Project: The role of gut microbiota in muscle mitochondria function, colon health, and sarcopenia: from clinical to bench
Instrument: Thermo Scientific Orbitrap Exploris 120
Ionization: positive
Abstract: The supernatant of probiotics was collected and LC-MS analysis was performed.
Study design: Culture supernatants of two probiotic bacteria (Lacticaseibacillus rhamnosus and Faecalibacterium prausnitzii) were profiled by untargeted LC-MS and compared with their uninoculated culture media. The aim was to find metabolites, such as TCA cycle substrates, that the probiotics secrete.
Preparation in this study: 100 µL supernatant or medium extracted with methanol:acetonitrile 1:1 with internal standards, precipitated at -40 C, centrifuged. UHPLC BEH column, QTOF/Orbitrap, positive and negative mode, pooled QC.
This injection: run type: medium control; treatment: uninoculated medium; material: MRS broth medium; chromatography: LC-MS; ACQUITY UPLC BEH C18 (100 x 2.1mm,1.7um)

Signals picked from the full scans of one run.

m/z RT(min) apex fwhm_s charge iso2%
689.8 0.46 2.2e7 3 - -
674.8 0.46 2.0e7 5 - -
945.7 0.46 2.0e7 3 1 -
967.7 0.46 1.8e7 3 1 -
989.2 0.46 1.8e7 3 1 -
966.7 0.46 1.8e7 3 - -
674.5 0.46 1.6e7 5 1 -
989.7 0.46 1.6e7 3 1 -
923.6 0.46 1.6e7 3 1 -
944.6 0.46 1.5e7 3 - -
968.2 0.46 1.5e7 4 - -
980.2 0.46 1.5e7 3 - -
924.2 0.46 1.5e7 4 - -
958.2 0.46 1.4e7 2 - -
988.7 0.46 1.4e7 3 - -
967.2 0.46 1.4e7 3 - -
946.2 0.46 1.4e7 3 - -
945.2 0.46 1.4e7 3 - -
979.7 0.46 1.4e7 4 - -
675.1 0.46 1.3e7 4 - -
931.6 0.46 1.2e7 3 1 -
1002.2 0.46 1.2e7 3 - -
936.1 0.46 1.2e7 4 - -
584.4 0.46 1.1e7 3 1 -
175.1 0.46 1.1e7 3 - -
953.7 0.46 1.0e7 4 1 -
910.1 0.46 9.1e6 5 - -
932.1 0.46 8.6e6 3 - -
909.6 0.46 8.4e6 3 - -
659.8 0.46 8.3e6 3 - -
660.1 0.46 8.3e6 5 - -
1025.2 0.47 3.6e7 3 1 7
1024.7 0.47 3.6e7 3 1 16
689.5 0.47 2.3e7 4 - -
689.1 0.47 2.0e7 3 1 -
685.5 0.47 1.5e7 3 - -
1011.2 0.47 1.2e7 4 1 -
1010.7 0.47 1.1e7 5 1 -
975.7 0.47 8.4e6 4 1 -
1023.7 0.47 8.4e6 5 - -
703.8 0.48 3.2e7 4 1 -
1047.2 0.48 3.1e7 4 1 -
704.5 0.48 3.0e7 4 - -
1046.7 0.48 2.8e7 4 1 21
74.1 0.48 1.5e7 14 - -
1033.7 0.48 9.9e6 4 1 -
1033.2 0.48 8.6e6 9 1 -
1024.2 0.48 8.3e6 5 - -
703.2 0.48 8.3e6 3 - -
733.5 0.50 5.2e7 4 1 -
733.2 0.50 4.9e7 4 1 6
718.8 0.50 4.6e7 4 1 -
718.5 0.50 4.2e7 4 1 5
704.2 0.50 3.9e7 4 1 13
733.8 0.50 3.5e7 5 1 -
719.2 0.50 3.4e7 4 - -
1069.2 0.50 2.3e7 4 1 -
1068.7 0.50 2.1e7 4 1 25
1091.2 0.50 1.6e7 5 1 -
709.8 0.50 1.4e7 4 - -
724.5 0.50 1.3e7 5 - -
710.2 0.50 1.2e7 4 - -
709.5 0.50 1.2e7 4 1 -
724.2 0.50 1.2e7 4 1 -
821.3 0.50 1.2e7 8 1 -
709.1 0.50 1.1e7 3 - -
695.5 0.50 1.1e7 3 - -
732.8 0.50 9.9e6 5 - -
718.2 0.50 9.8e6 4 - -
717.8 0.50 9.5e6 3 - -
732.5 0.50 8.1e6 5 - -
1032.7 0.50 8.1e6 5 - -
748.2 0.51 4.6e7 5 1 -
747.8 0.51 4.2e7 5 1 7
195.1 0.51 3.8e7 3 1 -
748.5 0.51 3.1e7 5 - -
1090.7 0.51 1.8e7 4 1 -
821.6 0.51 1.6e7 7 - -
652.4 0.51 1.5e7 7 - -
1113.3 0.51 1.1e7 7 1 -
835.9 0.51 1.1e7 7 1 -
1112.8 0.51 1.0e7 8 1 -
724.8 0.51 1.0e7 4 - -
747.5 0.51 9.1e6 6 - -
123.1 0.52 6.5e7 3 - -
762.9 0.52 3.3e7 5 1 -
762.5 0.52 2.9e7 6 1 -
763.2 0.52 2.3e7 6 1 -
628.4 0.52 1.2e7 5 1 -
753.5 0.52 1.1e7 6 1 -
738.8 0.52 1.1e7 5 1 -
850.9 0.52 9.8e6 7 - -
753.8 0.52 9.7e6 6 1 -
821.9 0.52 9.6e6 9 1 -
754.2 0.52 9.0e6 6 - -
151.1 0.52 8.0e6 3 - -
239.1 0.53 6.9e7 3 1 -
836.6 0.53 9.6e6 7 - -
650.4 0.54 2.1e7 5 1 -
650.9 0.54 1.3e7 5 - -
